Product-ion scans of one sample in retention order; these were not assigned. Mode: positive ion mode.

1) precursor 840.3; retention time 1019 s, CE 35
822.3 100
823.4 34
804.3 6
805.4 3
794.4 2
824.4 2
630.3 1
795.3 1
820.3 1
631.3 1
648.1 1

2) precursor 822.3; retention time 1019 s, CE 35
804.3 100
805.4 54
776.3 42
803.5 34
806.4 25
630.3 24
612.2 22
777.3 14
648.3 11
631.3 10
613.4 10
632.4 9
629.2 8
787.4 6
735.3 5
786.2 5
649.2 4
785.3 4
778.3 4
807.4 3
647.3 3
760.4 3
734.3 3
584.2 3
788.5 3
758.3 3
542.4 2
759.4 2

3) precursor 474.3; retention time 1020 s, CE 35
222.2 100
457.4 20
223.3 10
165.2 8
236.2 7
456.3 6
458.5 6
293.3 4
310.3 3
253.2 2
237.2 1

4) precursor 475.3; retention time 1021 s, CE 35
222.1 100
457.4 21
223.2 11
165.1 8
236.2 7
456.4 6
458.4 4
293.4 3
310.3 2
253.2 1
166.1 1

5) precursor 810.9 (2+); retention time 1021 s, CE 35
736.6 100
680.1 55
722.6 18
737.6 18
788.1 17
1164.6 17
666.1 15
1165.6 10
681.0 10
1065.5 9
793.7 8
1221.7 7
728.0 6
994.5 6
1066.6 5
723.6 4
666.9 4
1222.7 4
995.6 3
789.0 3
794.8 3
1166.7 3
792.9 3
308.3 3
738.4 2
681.7 2
1223.6 2
626.7 2

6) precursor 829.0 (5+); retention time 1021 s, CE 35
1007.6 100
975.9 88
1008.4 50
806.3 48
1003.9 44
976.8 39
979.6 29
971.5 27
1262.7 27
947.2 27
947.9 23
1002.9 22
972.5 17
1263.6 16
974.7 13
998.9 13
1256.7 13
978.7 12
802.4 11
1305.7 11
1009.3 10
810.3 10
999.6 9
951.7 9
942.7 9
996.0 9
800.8 9
807.4 8

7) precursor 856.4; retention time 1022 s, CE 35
664.4 100
838.3 94
665.5 40
839.4 39
604.3 33
822.4 28
412.3 11
810.4 11
823.5 10
836.4 10
586.1 9
558.3 9
840.4 8
501.4 8
794.7 8
682.5 6
482.3 6
618.3 6
824.4 5
605.3 4
644.5 4
662.4 4
559.3 4
643.3 4
547.8 4
811.6 4
411.1 3
586.7 3

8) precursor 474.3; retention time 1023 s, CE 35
222.1 100
457.3 21
236.2 10
223.2 10
165.1 9
456.4 8
458.3 4
310.4 3
293.3 2
253.2 2

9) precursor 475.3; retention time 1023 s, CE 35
222.2 100
457.4 23
223.2 12
165.1 11
456.3 8
236.2 8
458.4 5
293.3 4
310.3 3
253.2 2
224.2 1
237.3 1

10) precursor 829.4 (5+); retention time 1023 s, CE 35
1007.4 100
976.4 100
1008.0 94
975.6 84
979.3 45
1003.6 45
947.0 38
971.6 36
1263.0 28
1008.7 27
806.2 25
806.8 23
1002.8 22
1262.0 21
947.6 21
1257.2 17
1000.2 16
1256.3 16
994.9 14
1305.4 14
1001.0 13
942.6 12
802.7 11
954.3 11
1229.3 11
972.6 11
918.3 11
996.9 10

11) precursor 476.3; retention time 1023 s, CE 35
222.1 100
457.3 20
223.2 17
165.2 9
458.3 9
236.1 8
456.3 7
293.4 3
253.3 2
310.4 2
224.2 2
459.3 1
237.2 1
166.2 1
294.3 1

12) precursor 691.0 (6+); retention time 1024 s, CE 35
806.5 100
947.0 23
979.2 16
802.7 16
803.5 14
781.1 12
947.7 11
805.8 11
783.3 9
800.8 9
975.0 9
809.7 8
797.3 7
667.6 6
780.2 5
942.7 5
786.6 5
980.0 5
951.0 4
983.0 4
777.3 4
671.6 4
976.0 4
943.4 3
757.7 3
775.5 3
919.1 3
807.8 3

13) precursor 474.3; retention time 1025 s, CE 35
222.2 100
457.3 22
165.1 13
223.1 12
236.2 8
456.4 8
458.4 6
293.3 3
310.3 2
253.3 2
292.4 1

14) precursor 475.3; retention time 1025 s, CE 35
222.1 100
457.3 22
223.1 13
165.1 10
236.1 7
456.4 6
458.3 6
310.4 4
293.4 4
253.2 2
224.2 1
237.2 1

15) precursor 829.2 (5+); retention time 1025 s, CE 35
975.7 100
1007.6 99
947.2 62
1008.5 50
976.5 44
1003.5 37
971.4 35
806.3 30
979.2 23
1262.4 22
803.2 21
1263.3 19
1257.4 16
974.5 15
968.0 13
1000.3 12
1225.3 12
1009.3 11
1195.7 11
996.9 10
1004.7 9
999.3 9
943.0 9
960.2 9
799.0 8
1218.2 8
998.5 8
1011.7 7

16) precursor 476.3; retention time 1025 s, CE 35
222.1 100
457.4 20
223.2 18
165.1 9
458.3 8
236.2 8
456.5 8
293.3 4
310.3 2
253.2 2
224.3 2
237.3 2
166.2 2
459.3 1

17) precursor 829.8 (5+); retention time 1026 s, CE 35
1007.4 100
975.7 86
1008.1 82
976.5 67
806.4 45
1008.7 44
1003.4 40
1262.5 35
979.2 35
972.2 27
971.3 26
947.0 26
998.8 20
942.6 17
802.7 17
947.7 16
1263.5 16
974.7 16
1004.2 12
996.3 12
809.8 11
1001.0 11
1000.1 10
1233.7 10
966.9 10
1012.0 8
800.6 8
1305.1 7

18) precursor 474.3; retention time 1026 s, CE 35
222.1 100
457.3 22
223.3 11
165.1 10
236.2 8
456.3 8
458.4 5
293.3 3
253.3 2
310.2 2
237.3 1

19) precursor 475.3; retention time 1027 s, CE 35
222.1 100
457.3 21
223.2 13
456.3 8
236.2 8
165.1 8
458.3 5
293.3 3
310.4 3
253.2 2
224.1 2
164.5 2
292.2 1

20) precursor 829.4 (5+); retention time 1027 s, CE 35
1007.9 100
976.0 96
806.4 27
976.9 23
1003.2 20
1003.8 19
947.3 18
979.5 16
1007.2 14
971.9 13
1262.6 12
1008.8 12
942.8 10
999.3 9
1000.8 9
1002.6 9
971.0 9
1004.5 8
1263.5 8
1256.8 7
996.1 7
1305.0 7
803.6 7
966.7 5
998.2 5
799.4 5
950.8 5
981.6 5

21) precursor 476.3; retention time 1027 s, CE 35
222.2 100
457.4 19
223.2 17
165.1 10
456.5 8
236.3 7
458.5 7
293.2 3
310.3 2
253.2 2
237.2 2
224.3 1
459.5 1
455.6 1

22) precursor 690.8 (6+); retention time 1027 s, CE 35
806.6 100
805.9 53
946.9 35
802.9 27
947.7 24
807.3 18
803.7 17
781.0 16
800.9 14
809.2 14
979.3 13
786.4 13
978.5 10
951.1 10
983.0 9
780.2 9
672.3 9
783.1 8
757.6 8
974.6 8
926.0 7
975.8 7
778.2 6
782.2 6
949.0 5
957.4 5
949.9 4
922.4 4

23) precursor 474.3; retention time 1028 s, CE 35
222.1 100
457.4 21
223.2 12
165.1 10
236.2 8
456.3 7
458.4 5
293.3 3
310.3 2
253.2 2

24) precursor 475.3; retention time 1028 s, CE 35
222.1 100
457.3 19
223.1 13
165.0 10
456.4 9
236.1 8
458.3 5
293.3 3
310.4 3
253.3 2
224.3 2
166.1 1
237.2 1

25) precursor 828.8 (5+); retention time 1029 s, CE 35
1007.8 100
976.1 69
1003.4 45
806.4 40
1007.1 38
1008.7 33
947.2 33
1262.6 32
974.8 19
979.5 19
802.7 17
942.8 12
975.5 11
971.5 11
977.2 10
800.9 9
954.1 9
1257.2 8
810.0 7
999.1 7
1004.3 6
972.7 6
1181.9 6
938.7 5
1225.0 5
948.0 5
1255.7 5
996.4 5

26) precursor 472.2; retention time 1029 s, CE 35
222.1 100
223.2 10
165.2 6
401.2 5
455.3 4
461.9 4
453.4 3
454.3 2
463.0 2
382.3 2
452.3 1
371.2 1
381.4 1
220.3 1

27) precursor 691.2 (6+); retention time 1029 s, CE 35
806.4 100
947.3 26
979.3 23
780.6 16
802.6 15
803.4 14
800.8 14
809.4 11
783.8 9
672.5 8
786.5 8
782.8 7
807.4 7
946.6 7
942.5 6
975.4 6
805.7 6
799.4 5
948.1 4
974.7 4
671.3 4
777.1 4
971.5 4
950.7 4
774.3 4
914.6 3
980.3 3
978.6 3

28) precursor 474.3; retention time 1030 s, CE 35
222.1 100
457.3 20
223.2 15
165.0 10
236.3 7
458.4 6
456.2 5
293.3 4
310.2 2
253.3 2
166.1 1
237.3 1

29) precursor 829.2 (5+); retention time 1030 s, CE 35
1007.6 100
976.5 54
975.8 44
1003.3 36
947.1 33
971.6 29
1008.7 25
1262.7 23
806.1 16
806.8 15
975.1 14
980.0 12
979.3 12
978.6 10
803.1 9
998.7 9
986.2 9
1000.2 8
1004.3 8
982.0 8
967.3 7
992.3 7
967.9 7
815.2 7
802.3 6
953.7 6
996.9 6
1263.4 6

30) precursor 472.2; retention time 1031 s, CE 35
222.1 100
223.2 13
455.2 7
165.1 6
454.3 5
401.3 5
453.4 3
461.5 3
383.3 3
462.4 2
384.3 2
456.2 2
382.3 1
381.2 1
371.3 1
251.1 1
397.3 1

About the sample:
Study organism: Solanum melongena
Mass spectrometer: LTQ-FT (Thermo Fisher Scientific)
Sample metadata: tissue: peel of fruit; cultivar: Senryounigou; organism: Solanum melongena
Title: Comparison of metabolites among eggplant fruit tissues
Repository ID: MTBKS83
